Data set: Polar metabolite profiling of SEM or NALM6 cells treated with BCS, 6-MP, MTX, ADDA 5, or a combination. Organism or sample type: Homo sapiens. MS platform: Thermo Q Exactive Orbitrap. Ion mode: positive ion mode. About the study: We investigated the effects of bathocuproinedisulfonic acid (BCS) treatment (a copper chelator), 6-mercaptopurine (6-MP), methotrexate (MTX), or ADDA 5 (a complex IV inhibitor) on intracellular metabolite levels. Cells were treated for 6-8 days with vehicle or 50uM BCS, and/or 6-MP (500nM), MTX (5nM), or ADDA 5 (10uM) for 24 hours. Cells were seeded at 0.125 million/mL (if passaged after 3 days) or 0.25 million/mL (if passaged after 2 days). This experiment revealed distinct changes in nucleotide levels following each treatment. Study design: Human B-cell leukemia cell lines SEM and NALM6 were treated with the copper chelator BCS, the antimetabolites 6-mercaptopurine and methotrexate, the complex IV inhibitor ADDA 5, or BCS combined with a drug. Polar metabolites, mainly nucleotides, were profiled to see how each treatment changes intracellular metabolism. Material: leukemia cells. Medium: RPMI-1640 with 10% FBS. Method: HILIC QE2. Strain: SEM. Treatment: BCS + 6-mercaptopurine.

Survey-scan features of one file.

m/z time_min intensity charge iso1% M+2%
86.084 0.07 6.3e5 - - -
82.053 0.09 1.5e6 - - -
101.035 0.09 1.4e6 - - -
117.066 0.09 1.0e6 - - -
113.964 0.09 7.9e5 - - -
73.076 0.09 7.4e5 - - -
170.092 0.09 6.0e5 - - -
142.061 0.09 5.5e5 - - -
168.077 0.09 4.2e5 - - -
172.072 0.09 4.2e5 - - -
129.066 0.09 3.7e5 - - -
171.088 0.09 3.0e5 - - -
209.103 0.09 2.6e5 - - -
184.108 0.09 2.5e5 - - -
172.108 0.09 2.4e5 - - -
256.263 0.09 2.2e5 - - -
180.088 0.09 2.1e5 - - -
186.087 0.09 2.0e5 - - -
200.103 0.09 1.8e5 - - -
399.249 0.09 1.8e5 - - -
248.114 0.09 1.8e5 - - -
254.124 0.09 1.3e5 - - -
145.061 0.09 1.3e5 - - -
131.082 0.12 5.8e5 - - -
460.203 0.12 4.0e5 - - -
461.358 0.12 2.9e5 - - -
221.103 0.12 2.1e5 - - -
161.096 0.12 1.8e5 - - -
207.088 0.12 1.6e5 - - -
284.294 0.12 1.4e5 - - -
87.055 0.22 1.5e6 - - -
280.136 0.22 9.5e5 1 18 -
253.104 0.22 5.6e5 - - -
86.079 0.24 1.5e6 - - -
115.087 0.24 1.4e6 - - -
100.087 0.24 1.3e6 - - -
74.060 0.24 1.1e6 - - -
99.092 0.24 9.2e5 - - -
84.044 0.24 5.4e5 - - -
96.068 0.24 5.2e5 - - -
90.055 0.24 3.4e5 - - -
105.045 0.24 3.0e5 - - -
129.121 0.24 1.9e5 - - -
70.065 0.24 1.9e5 - - -
198.135 0.24 1.7e5 - - -
197.123 0.24 1.6e5 - - -
187.119 0.24 1.5e5 - - -
98.060 0.24 1.5e5 - - -
99.068 0.27 5.7e5 - - -
98.075 0.27 3.8e5 - - -
354.987 0.27 1.3e5 - - -
179.027 0.29 2.7e5 - - -
193.043 0.29 1.8e5 - - -
86.084 0.34 6.9e5 - - -
721.505 0.34 4.2e5 - - -
663.453 0.34 2.3e5 - - -
85.073 0.34 2.2e5 - - -
82.065 0.34 1.9e5 - - -
444.378 0.34 1.6e5 - - -
98.079 0.34 1.6e5 - - -
94.052 0.34 1.5e5 - - -
212.150 0.34 1.5e5 - - -
112.070 0.34 1.4e5 - - -
140.101 0.34 1.3e5 - - -
297.134 0.34 1.2e5 - - -
239.139 0.37 2.8e5 - - -
101.066 0.37 1.5e5 - - -
229.199 0.37 1.4e5 - - -
124.105 0.37 1.4e5 - - -
144.175 0.37 1.3e5 - - -
114.102 0.39 5.0e5 - - -
98.068 0.39 3.6e5 - - -
240.145 0.39 1.2e5 - - -
176.106 0.44 1.7e5 - - -
72.068 0.47 8.7e5 - - -
198.107 0.47 1.2e5 - - -
98.047 0.57 8.0e5 - - -
97.063 0.57 5.4e5 - - -
99.068 0.59 6.0e5 - - -
228.232 0.62 1.6e5 - - -
118.086 0.64 1.4e6 - - -
219.124 0.64 1.6e5 - - -
252.109 0.67 2.4e5 - - -
143.093 0.67 2.2e5 - - -
203.093 0.67 1.6e5 - - -
113.082 0.67 1.6e5 - - -
182.129 0.67 1.5e5 - - -
173.092 0.67 1.5e5 - - -
102.128 0.67 1.4e5 - - -
145.061 0.67 1.4e5 - - -
286.141 0.67 1.3e5 - - -
291.156 0.67 1.3e5 - - -
101.035 0.69 1.5e6 - - -
115.050 0.69 1.3e6 - - -
99.068 0.69 5.0e5 - - -
90.055 0.69 4.1e5 - - -
148.051 0.69 1.3e5 - - -
237.134 0.69 1.3e5 - - -
247.166 0.69 1.2e5 - - -
124.051 0.72 9.2e5 - - -
86.084 0.72 6.7e5 - - -
120.044 0.72 5.3e5 - - -
154.990 0.72 5.1e5 - - -
250.129 0.72 2.8e5 - - -
207.088 0.72 2.7e5 - - -
266.124 0.72 2.5e5 - - -
221.103 0.72 2.4e5 - - -
234.098 0.72 2.3e5 - - -
141.102 0.72 2.3e5 - - -
204.088 0.72 2.3e5 - - -
209.140 0.72 2.1e5 - - -
162.066 0.72 1.9e5 - - -
198.124 0.72 1.8e5 - - -
196.083 0.72 1.7e5 - - -
193.072 0.72 1.6e5 - - -
185.067 0.72 1.6e5 - - -
196.072 0.72 1.6e5 - - -
235.119 0.72 1.6e5 - - -
208.083 0.72 1.5e5 - - -
238.093 0.72 1.5e5 - - -
262.130 0.72 1.5e5 - - -
273.145 0.72 1.3e5 - - -
293.135 0.72 1.3e5 - - -
151.050 0.72 1.3e5 - - -
278.124 0.72 1.2e5 - - -
290.136 0.72 1.2e5 - - -
170.092 0.74 1.3e6 - - -
131.082 0.74 1.1e6 - - -
102.066 0.74 1.0e6 - - -
144.077 0.74 9.7e5 - - -
141.077 0.74 9.3e5 - - -
127.087 0.74 8.1e5 - - -
168.113 0.74 7.7e5 - - -
116.082 0.74 7.1e5 - - -
143.082 0.74 6.7e5 - - -
145.097 0.74 6.5e5 - - -
184.108 0.74 6.3e5 - - -
168.077 0.74 6.0e5 - - -
209.103 0.74 5.9e5 - - -
86.060 0.74 5.8e5 - - -
129.102 0.74 5.4e5 - - -
129.066 0.74 5.3e5 - - -
144.113 0.74 5.3e5 - - -
211.119 0.74 5.3e5 - - -
101.107 0.74 5.3e5 - - -
182.092 0.74 5.2e5 - - -
100.051 0.74 5.2e5 - - -
156.113 0.74 5.1e5 - - -
186.087 0.74 5.0e5 - - -
171.088 0.74 4.9e5 - - -
172.108 0.74 4.8e5 - - -
130.061 0.74 4.6e5 - - -
172.072 0.74 4.3e5 - - -
236.114 0.74 4.2e5 - - -
210.099 0.74 4.1e5 - - -
169.072 0.74 4.1e5 - - -
150.066 0.74 4.0e5 - - -
222.098 0.74 3.8e5 - - -
146.092 0.74 3.7e5 - - -
198.099 0.74 3.7e5 - - -
117.102 0.74 3.7e5 - - -
223.119 0.74 3.6e5 - - -
181.072 0.74 3.6e5 - - -
225.098 0.74 3.5e5 - - -
205.108 0.74 3.4e5 - - -
174.087 0.74 3.4e5 - - -
232.119 0.74 3.4e5 - - -
198.087 0.74 3.3e5 - - -
227.114 0.74 3.3e5 - - -
240.109 0.74 3.1e5 - - -
155.082 0.74 3.1e5 - - -
180.077 0.74 3.1e5 - - -
199.083 0.74 3.1e5 - - -
196.108 0.74 3.0e5 - - -
212.114 0.74 2.9e5 - - -
200.103 0.74 2.9e5 - - -
254.124 0.74 2.8e5 - - -
251.125 0.74 2.7e5 - - -
188.103 0.74 2.7e5 - - -
186.124 0.74 2.7e5 - - -
201.098 0.74 2.7e5 - - -
184.072 0.74 2.6e5 - - -
173.103 0.74 2.6e5 - - -
132.077 0.74 2.6e5 - - -
160.072 0.74 2.6e5 - - -
159.076 0.74 2.5e5 - - -
265.140 0.74 2.5e5 - - -
239.114 0.74 2.5e5 - - -
180.113 0.74 2.4e5 - - -
241.129 0.74 2.4e5 - - -
157.097 0.74 2.3e5 - - -
249.109 0.74 2.3e5 - - -
157.072 0.74 2.3e5 - - -
211.083 0.74 2.2e5 - - -
114.055 0.74 2.2e5 - - -
178.098 0.74 2.2e5 - - -
187.083 0.74 2.2e5 - - -
225.135 0.74 2.1e5 - - -
166.061 0.74 2.1e5 - - -
187.119 0.74 2.1e5 - - -
